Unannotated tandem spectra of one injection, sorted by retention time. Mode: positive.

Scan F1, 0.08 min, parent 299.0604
strong (>30%): 53.0122 69.0696 71.0853 83.0853 85.1011 95.0853 97.1010 101.0594 103.0753 117.0902 125.0952 129.0908 175.1488 194.9166 208.0692 229.9095 245.7611 253.1952

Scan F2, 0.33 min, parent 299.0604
strong (>30%): 52.0087 69.0700 71.0856 77.9149 83.0857 85.1012 97.1012 103.0753 117.0911 117.1232 119.0869 125.0966 131.1063 135.1173 139.1114 147.9267 153.1283 267.3278

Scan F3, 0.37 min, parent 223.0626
strong (>30%): 149.0228 223.0626
medium (5-30%): 139.0758 163.0755 163.1122 165.0914 177.0902 177.1279 195.1172 205.1217 207.0334
weak (<5%): 177.0551 181.0863 181.1223 187.1127 205.0866 205.1592 209.0124

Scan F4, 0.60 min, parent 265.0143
strong (>30%): 122.0708 218.9829
medium (5-30%): 144.0473 241.9989
weak (<5%): 200.9717

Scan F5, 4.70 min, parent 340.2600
strong (>30%): 322.2481 340.2585
medium (5-30%): 209.1643 227.1749
weak (<5%): 114.0909 226.1906

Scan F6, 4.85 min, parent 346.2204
strong (>30%): 346.2252
medium (5-30%): 102.0545 120.0652 328.2115
weak (<5%): 60.0441 145.1003 147.1166 159.1167 207.1377 245.1534 248.0958 263.1632 266.2118 284.2211 300.1263 310.2005 328.1227 328.1604

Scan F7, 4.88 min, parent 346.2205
strong (>30%): 346.2241
medium (5-30%): 102.0545 120.0652 328.2112
weak (<5%): 60.0441 133.1008 147.1167 207.1374 217.1578 219.1376 245.1531 263.1631 266.2118 275.1634 284.2221 292.1898 310.2007 311.1113

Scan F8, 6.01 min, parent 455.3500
strong (>30%): 437.3377 455.3482
medium (5-30%): 323.2502 324.2540
weak (<5%): 209.1644 210.1675 211.1702 229.1628 322.2461 341.2626 342.2648 435.3315

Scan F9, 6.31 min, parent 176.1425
strong (>30%): 120.0803 176.1428

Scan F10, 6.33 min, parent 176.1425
strong (>30%): 120.0803 176.1428

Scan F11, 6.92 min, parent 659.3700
strong (>30%): 659.3701
weak (<5%): 442.8582

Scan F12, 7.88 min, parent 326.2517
strong (>30%): 245.1151 248.1270 263.1252 266.1404 276.0873 276.1212 280.0952 291.1236 291.1565 294.1319 298.0693 298.1474 308.1501 308.1847 309.1311
medium (5-30%): 135.0793 205.1204 273.1093

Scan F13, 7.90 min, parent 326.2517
strong (>30%): 263.1272 266.1383 276.1228 280.1530 291.1222 291.1584 294.0984 294.1329 298.0725 308.0597 308.1494 308.1861 309.1308
medium (5-30%): 219.1374 248.1269

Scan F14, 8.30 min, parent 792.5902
strong (>30%): 209.1638 322.2471 341.2415 435.3306 548.4134 774.5813 792.5909
medium (5-30%): 114.0905 228.1583 323.2562 339.2735 436.3333 452.3580 454.3243 549.4154 661.4990 679.5067 775.5846

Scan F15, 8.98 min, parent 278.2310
strong (>30%): 218.1160 232.1355 246.1118 250.1436 260.0939 260.1274
medium (5-30%): 204.1021 210.0756 258.0093

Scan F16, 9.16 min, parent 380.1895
strong (>30%): 345.1685 362.2317
medium (5-30%): 248.0947 264.0836 299.1624 302.1393 317.1347 317.1743 320.1501 320.2202 327.1560 334.0858 344.1485 344.2221 348.1435 362.1637 362.1953 363.1794

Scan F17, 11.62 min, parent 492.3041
strong (>30%): 376.1438
medium (5-30%): 375.1410 394.1539 460.2799

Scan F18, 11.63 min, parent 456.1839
strong (>30%): 235.0958
medium (5-30%): 131.0698 149.0228 273.1235 456.1901
weak (<5%): 59.0490 69.0697 89.0592 114.0909 115.0751 133.0744 163.1122 193.0500 295.1275 323.1482

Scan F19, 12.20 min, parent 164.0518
strong (>30%): 164.0524
weak (<5%): 116.0618 135.0435 139.0538 140.0616 146.0595

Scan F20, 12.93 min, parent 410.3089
strong (>30%): 209.0168 309.1065 310.1102
medium (5-30%): 109.1016 112.8401 129.0522 146.9819 149.0234 176.1460 247.0110 258.7907 301.1812 323.8699 336.4071 368.1931 375.1809 392.2659 410.3128

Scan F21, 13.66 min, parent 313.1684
strong (>30%): 313.1691
weak (<5%): 189.0779

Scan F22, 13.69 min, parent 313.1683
strong (>30%): 313.1693
weak (<5%): 189.0781

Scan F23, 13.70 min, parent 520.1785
strong (>30%): 149.0229 193.0487 293.1017 341.0645 385.0906 403.1028 404.1743
medium (5-30%): 147.0795 207.0638 208.0690 235.0993 295.1186 296.1202 305.0990 306.1033 313.1813 403.1729 404.1074

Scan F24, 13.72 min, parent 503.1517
strong (>30%): 149.0228 193.0488 293.1009 341.0645 387.1403 405.1507 503.1492
medium (5-30%): 72.0441 185.0590 237.0725 385.0901 403.1007 414.0922 431.1294
weak (<5%): 138.9999 150.0259 247.0965 289.0666

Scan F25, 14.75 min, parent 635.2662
strong (>30%): 149.0229 180.1014 189.0541 193.0490 207.0646 295.1168 323.1480
medium (5-30%): 150.0911 247.0963 255.0850 265.1055 341.0649 385.0917 443.1325 457.1480 501.1738 559.2147 635.2592

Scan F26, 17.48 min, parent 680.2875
strong (>30%): 117.0541 163.0378 184.0730 207.0645 283.0789 323.1113 323.1475 565.7438
medium (5-30%): 138.8810 149.0225 169.9949 351.1440 442.0358 561.0549

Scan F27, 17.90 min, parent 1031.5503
strong (>30%): 1013.5432 1031.5527
medium (5-30%): 789.4349 969.5464 995.5234
weak (<5%): 234.1720 264.8418 338.2797 346.3528 492.0264 564.6175 589.1257 643.6635 664.1062 667.8655 677.3890 774.8884 1025.2406

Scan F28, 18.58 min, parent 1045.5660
strong (>30%): 1013.5413
medium (5-30%): 170.1264 319.0464 400.7945 419.0816 629.3796 700.7741 705.3820 771.4303 801.7844 995.5313 1006.0616 1045.5640
weak (<5%): 235.9731 290.9872 612.0822 647.5026 927.3144

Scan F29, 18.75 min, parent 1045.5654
strong (>30%): 1013.5416
medium (5-30%): 995.5369 1045.5647
weak (<5%): 88.3438 185.6435 217.3723

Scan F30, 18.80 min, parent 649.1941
strong (>30%): 487.3229 649.1960
medium (5-30%): 139.0728 155.0681 197.1157 213.1085 255.1570 271.1505 371.2395 387.2347 429.2801 465.2607 485.3066 557.1957
weak (<5%): 171.1183 230.1140 233.1538 329.1945

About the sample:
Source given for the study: environmental samples
Mass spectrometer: LTQ Orbitrap Elite
Material: bulk seawater dissolved organic matter
Extract: solid phase extraction, PPL 200 mg
Title: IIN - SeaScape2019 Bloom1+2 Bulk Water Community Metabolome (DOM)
